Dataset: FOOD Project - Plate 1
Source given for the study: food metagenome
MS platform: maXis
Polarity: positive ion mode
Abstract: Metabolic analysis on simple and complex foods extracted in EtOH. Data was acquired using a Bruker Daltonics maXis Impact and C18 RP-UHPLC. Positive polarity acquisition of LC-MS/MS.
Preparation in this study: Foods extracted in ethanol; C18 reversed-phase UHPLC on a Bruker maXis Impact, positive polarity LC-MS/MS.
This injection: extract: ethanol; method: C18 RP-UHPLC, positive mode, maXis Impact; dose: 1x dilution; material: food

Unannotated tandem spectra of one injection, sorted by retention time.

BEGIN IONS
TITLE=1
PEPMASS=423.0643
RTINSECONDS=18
365.106 100
203.053 35
185.044 16
366.106 9
135.004 5
END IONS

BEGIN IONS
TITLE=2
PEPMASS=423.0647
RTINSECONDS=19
365.106 100
203.053 41
366.109 15
185.040 11
135.003 9
204.055 4
END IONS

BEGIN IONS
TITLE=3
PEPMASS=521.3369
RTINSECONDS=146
485.359 100
486.362 33
102.091 29
302.195 12
487.363 5
184.171 4
485.273 4
128.110 4
303.201 3
END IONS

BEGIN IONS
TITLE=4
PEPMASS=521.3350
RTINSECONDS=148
485.360 100
486.363 24
102.092 21
302.196 13
487.367 4
END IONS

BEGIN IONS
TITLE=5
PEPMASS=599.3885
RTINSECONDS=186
599.391 100
216.124 56
184.171 36
298.204 30
116.107 21
202.109 17
499.301 17
123.117 15
299.202 10
385.268 10
166.161 10
242.144 9
302.192 8
159.069 7
386.271 7
500.302 7
459.279 6
288.062 6
END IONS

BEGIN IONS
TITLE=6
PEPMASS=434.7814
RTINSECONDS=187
202.109 100
102.091 55
123.117 32
145.050 28
203.111 11
285.186 11
334.732 10
284.186 10
434.782 9
228.124 7
81.070 7
324.217 7
402.215 7
335.230 6
146.053 4
124.119 4
302.198 4
84.080 4
128.107 4
245.149 4
END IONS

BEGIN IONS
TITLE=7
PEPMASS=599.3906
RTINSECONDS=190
599.390 100
102.092 55
385.269 34
216.124 27
298.200 19
123.118 13
202.108 12
386.275 8
184.171 6
128.107 5
324.216 5
103.094 5
467.351 4
84.083 4
217.126 4
416.222 4
345.234 3
END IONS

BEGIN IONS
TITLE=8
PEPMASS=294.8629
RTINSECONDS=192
202.109 100
145.050 73
159.066 35
123.117 33
216.124 29
143.094 28
227.140 20
84.082 19
124.121 14
81.070 11
162.075 10
115.041 10
99.046 10
245.151 10
102.091 9
126.055 8
146.053 8
156.105 7
116.107 7
203.110 7
115.067 7
217.130 7
284.189 5
95.084 5
242.137 5
END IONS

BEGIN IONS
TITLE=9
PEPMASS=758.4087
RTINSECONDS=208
245.116 100
489.236 37
560.271 16
199.146 14
490.237 13
758.400 13
246.117 10
217.134 10
514.317 10
561.275 9
392.187 8
316.166 8
367.238 7
171.152 7
169.096 6
486.304 6
70.066 5
515.300 5
END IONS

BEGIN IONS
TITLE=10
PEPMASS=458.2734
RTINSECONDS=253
258.172 100
458.274 17
284.189 16
145.051 16
123.115 15
259.174 12
201.112 12
101.026 6
102.091 6
END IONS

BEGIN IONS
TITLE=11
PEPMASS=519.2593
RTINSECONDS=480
519.262 100
363.171 27
307.112 15
364.177 11
251.048 10
419.240 5
420.238 3
308.113 3
252.053 2
365.178 1
END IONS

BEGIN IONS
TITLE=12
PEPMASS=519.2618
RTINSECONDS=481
519.261 100
363.173 30
307.111 18
251.048 12
364.176 8
419.235 7
308.115 5
252.051 3
420.238 3
475.294 2
251.020 2
END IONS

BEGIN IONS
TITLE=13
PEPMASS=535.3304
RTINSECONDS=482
497.280 100
363.172 78
307.109 38
419.236 18
251.049 17
364.178 16
498.281 15
441.219 11
308.117 8
365.178 4
420.242 3
END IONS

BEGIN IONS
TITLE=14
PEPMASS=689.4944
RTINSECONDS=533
689.495 100
687.480 76
549.488 16
575.502 15
577.514 14
547.479 10
393.264 8
576.508 8
337.239 7
282.284 7
237.220 6
335.215 5
686.459 5
END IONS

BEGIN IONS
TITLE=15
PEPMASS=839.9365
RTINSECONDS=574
117.092 100
175.134 86
409.269 77
737.506 76
496.327 73
467.309 65
554.376 59
583.398 57
186.124 54
447.291 53
389.260 51
157.123 50
577.514 50
836.622 50
505.329 48
233.178 46
554.875 43
215.149 41
438.288 41
795.537 40
467.812 40
157.105 38
679.453 37
380.249 37
184.073 33
87.044 32
777.546 31
525.862 31
END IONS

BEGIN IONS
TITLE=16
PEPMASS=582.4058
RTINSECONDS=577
582.404 100
END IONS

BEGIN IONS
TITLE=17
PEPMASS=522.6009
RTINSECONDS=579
522.598 100
520.584 16
381.328 6
184.074 6
270.314 5
507.422 5
END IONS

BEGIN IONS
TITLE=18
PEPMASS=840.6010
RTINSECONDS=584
525.351 100
438.290 96
496.331 91
157.121 75
554.373 69
583.397 68
99.081 65
467.305 62
409.274 49
583.896 48
447.294 46
117.092 45
409.767 43
175.134 42
795.536 41
737.508 40
467.817 39
137.107 37
554.877 36
186.124 35
641.438 35
233.172 34
438.792 34
612.414 34
699.490 34
380.250 32
679.463 32
612.918 31
END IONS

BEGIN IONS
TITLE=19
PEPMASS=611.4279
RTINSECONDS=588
611.426 100
173.157 4
608.418 4
END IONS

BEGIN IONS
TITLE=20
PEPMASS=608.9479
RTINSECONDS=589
173.153 100
115.111 58
606.552 54
END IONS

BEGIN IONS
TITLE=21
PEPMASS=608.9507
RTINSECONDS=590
173.154 100
115.111 55
END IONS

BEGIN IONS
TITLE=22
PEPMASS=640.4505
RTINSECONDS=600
640.447 100
637.453 7
173.150 4
636.932 4
637.179 3
END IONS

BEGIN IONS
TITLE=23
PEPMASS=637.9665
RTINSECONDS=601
115.112 100
173.152 99
175.135 57
438.286 50
END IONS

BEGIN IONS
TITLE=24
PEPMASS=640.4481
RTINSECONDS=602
640.446 100
173.154 9
637.188 4
637.437 3
255.159 3
636.941 3
END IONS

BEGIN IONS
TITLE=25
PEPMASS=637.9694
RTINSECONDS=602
173.154 100
233.179 29
115.110 29
END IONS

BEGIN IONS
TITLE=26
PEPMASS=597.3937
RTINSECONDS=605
597.392 100
242.053 11
256.073 9
243.056 4
133.088 4
241.047 4
END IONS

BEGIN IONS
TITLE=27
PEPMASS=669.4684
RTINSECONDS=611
669.469 100
117.089 6
115.110 5
173.152 4
END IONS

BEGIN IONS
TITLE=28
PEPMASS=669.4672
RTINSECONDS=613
669.468 100
173.152 5
115.112 4
117.091 3
231.196 3
429.281 2
END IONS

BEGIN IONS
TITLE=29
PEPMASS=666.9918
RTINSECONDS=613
173.154 100
115.113 42
117.093 41
174.157 24
END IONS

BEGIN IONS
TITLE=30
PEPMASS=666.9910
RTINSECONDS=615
173.156 100
115.109 44
END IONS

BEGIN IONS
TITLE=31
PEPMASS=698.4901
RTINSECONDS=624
698.492 100
231.193 6
173.157 6
115.111 4
END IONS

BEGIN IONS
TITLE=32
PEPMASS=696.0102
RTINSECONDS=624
115.110 100
173.155 74
END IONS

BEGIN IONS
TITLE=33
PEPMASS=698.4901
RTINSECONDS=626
698.489 100
173.154 9
117.092 3
END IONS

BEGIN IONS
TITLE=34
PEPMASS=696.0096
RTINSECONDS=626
173.154 100
115.112 69
117.090 40
575.504 26
369.260 25
END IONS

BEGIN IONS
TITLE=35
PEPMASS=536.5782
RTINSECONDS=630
536.579 100
282.286 4
284.297 3
END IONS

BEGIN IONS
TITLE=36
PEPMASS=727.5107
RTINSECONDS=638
727.511 100
185.138 5
173.155 5
231.197 5
174.158 4
END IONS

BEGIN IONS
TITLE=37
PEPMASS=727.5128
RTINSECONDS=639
727.510 100
173.151 8
115.110 4
END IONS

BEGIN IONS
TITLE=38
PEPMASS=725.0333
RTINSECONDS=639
115.114 100
173.153 61
686.429 37
117.091 34
END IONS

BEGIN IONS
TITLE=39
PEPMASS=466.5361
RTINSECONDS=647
466.537 100
466.455 3
END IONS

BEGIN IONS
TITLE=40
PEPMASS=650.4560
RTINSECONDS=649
496.324 100
525.857 97
554.371 91
438.292 88
389.253 77
409.268 70
467.314 67
525.351 61
583.408 51
380.247 50
438.793 45
447.301 42
371.244 39
467.805 36
END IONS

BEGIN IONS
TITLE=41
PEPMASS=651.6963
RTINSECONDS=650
651.699 100
525.354 10
467.307 9
438.288 8
554.374 7
583.395 6
467.814 5
380.245 5
496.329 4
175.136 4
612.910 4
438.787 4
409.265 4
447.289 4
496.832 4
505.334 4
497.337 3
612.412 3
554.878 3
621.423 3
END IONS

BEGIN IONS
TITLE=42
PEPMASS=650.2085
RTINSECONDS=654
496.336 100
438.290 89
525.352 87
496.831 81
409.269 78
447.292 78
389.252 72
313.200 69
467.307 64
583.395 63
554.375 62
612.416 56
554.885 55
380.248 51
438.790 51
351.229 48
448.301 46
583.899 45
612.910 44
458.306 42
342.715 40
525.846 40
END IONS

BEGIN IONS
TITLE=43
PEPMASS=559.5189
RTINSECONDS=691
559.518 100
END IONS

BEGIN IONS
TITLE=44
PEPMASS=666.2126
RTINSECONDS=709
666.210 100
409.272 7
371.244 6
641.438 6
583.898 6
389.254 5
583.398 5
END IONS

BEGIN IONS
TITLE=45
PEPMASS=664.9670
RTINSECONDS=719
525.357 100
496.835 81
583.395 76
554.374 75
438.287 71
467.314 53
496.323 44
641.429 43
389.251 36
497.335 34
371.239 32
351.225 32
467.804 32
555.368 32
END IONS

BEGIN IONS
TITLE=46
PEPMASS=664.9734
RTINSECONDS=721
467.306 100
525.358 79
554.369 63
496.329 58
438.282 58
409.266 55
583.896 38
554.869 38
583.398 33
409.764 32
621.426 30
612.413 30
641.447 29
496.825 27
117.090 27
497.330 26
415.939 23
584.396 23
END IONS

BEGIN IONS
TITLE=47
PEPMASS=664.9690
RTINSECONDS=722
525.350 100
583.406 81
409.271 80
496.331 71
554.373 66
583.898 63
467.314 62
525.857 59
351.229 55
641.438 54
380.246 53
438.791 50
554.877 47
467.823 47
409.778 46
641.929 46
447.291 43
612.419 42
496.826 40
621.423 39
175.132 35
584.391 35
351.730 34
438.285 33
612.916 32
526.354 31
END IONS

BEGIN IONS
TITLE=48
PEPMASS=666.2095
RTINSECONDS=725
666.207 100
438.287 8
525.353 8
554.371 8
467.309 6
554.885 6
409.270 5
389.251 5
505.337 5
583.387 5
496.831 4
496.332 4
380.250 4
612.920 4
371.239 3
612.410 3
447.299 3
313.206 3
621.424 3
584.405 3
642.435 3
351.224 3
467.813 3
555.376 3
525.850 3
157.120 3
429.283 3
468.302 2
END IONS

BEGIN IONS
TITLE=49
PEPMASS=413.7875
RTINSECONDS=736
339.222 100
357.232 44
340.225 23
321.212 19
341.237 17
359.248 17
163.016 14
125.002 13
184.073 10
358.234 10
86.097 8
342.241 6
360.257 6
216.980 3
181.028 3
END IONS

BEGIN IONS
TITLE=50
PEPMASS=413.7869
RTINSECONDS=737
339.221 100
357.232 43
340.226 26
359.249 20
341.236 19
163.017 18
321.212 13
86.097 11
181.028 10
125.000 9
184.074 9
358.233 8
360.250 6
342.239 4
322.212 4
343.216 4
250.944 4
71.072 4
END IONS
